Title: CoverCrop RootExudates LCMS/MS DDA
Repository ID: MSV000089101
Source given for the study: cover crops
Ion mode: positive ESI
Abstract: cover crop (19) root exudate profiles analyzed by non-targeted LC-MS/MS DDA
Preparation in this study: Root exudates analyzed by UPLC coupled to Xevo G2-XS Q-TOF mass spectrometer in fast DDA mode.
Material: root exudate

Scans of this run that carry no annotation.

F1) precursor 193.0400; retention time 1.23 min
mz: 135.0436 107.0502 107.0812 146.0637 120.0472 148.0917 96.0454 135.0114 119.0643 112.9845
Abund: 100 36 10 8 7 7 5 5 5 5

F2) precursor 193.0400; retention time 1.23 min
mz: 135.0477 107.0502 135.0398 161.9953 147.0878 120.0498 150.0159 151.1061 106.0669 94.0490
Abund: 100 65 23 15 13 9 9 9 7 7

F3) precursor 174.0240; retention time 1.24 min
mz: 130.0649 146.0595 128.0507 103.0603 128.0574 129.0568 118.0650 147.0634 133.0887 101.0368
Abund: 100 90 33 13 12 10 10 9 5 5

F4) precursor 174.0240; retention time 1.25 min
mz: 146.0600 130.0626 130.0705 128.0506 131.0759 118.0673 103.0570 101.0389 147.0662 104.0553
Abund: 100 52 32 24 13 12 11 8 7 6

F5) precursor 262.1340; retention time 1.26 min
mz: 244.1542 144.0662 97.0293 226.1444 115.0389 130.0485 245.1618 96.0523 112.1121 96.0441
Abund: 100 30 27 26 20 16 11 10 10 8

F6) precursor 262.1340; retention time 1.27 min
mz: 244.1559 226.1461 112.1109 97.0293 127.0386 110.0979 144.0599 96.0468 245.1580 162.0783
Abund: 100 14 13 13 11 10 9 8 8 8

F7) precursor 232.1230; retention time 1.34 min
mz: 214.1432 114.0547 132.0677 85.0271 83.0866 72.0411 132.0743 170.0644 115.9591 74.0284
Abund: 100 51 31 21 19 18 17 8 8 7

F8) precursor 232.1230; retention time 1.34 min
mz: 214.1487 114.0550 132.0670 85.0294 214.1347 72.0454 215.1466 81.0725 168.1012 72.0500
Abund: 100 31 22 21 16 16 11 10 8 8

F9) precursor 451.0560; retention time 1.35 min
mz: 259.0181 259.0378 237.0382 260.0304 100.1144 313.0990 215.0628 228.1312 391.7939 351.2013
Abund: 100 24 12 9 7 6 6 5 5 5

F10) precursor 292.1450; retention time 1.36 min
mz: 100.1138 83.0865 161.9227 147.0440 91.0545 101.1083 257.0475 157.9699 275.1140 165.0576
Abund: 100 37 12 10 7 6 6 5 5 4

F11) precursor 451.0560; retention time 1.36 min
mz: 259.0203 337.1560 258.9992 237.0207 237.0314 219.0331 244.1529 160.0320 237.0428
Abund: 100 11 10 9 9 4 4 3 3

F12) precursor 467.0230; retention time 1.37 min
mz: 274.9901 274.9766 275.0021 449.0376 391.1559 237.0288 390.9962 304.0919 100.1112 294.9802
Abund: 100 35 15 15 10 10 10 7 7 6
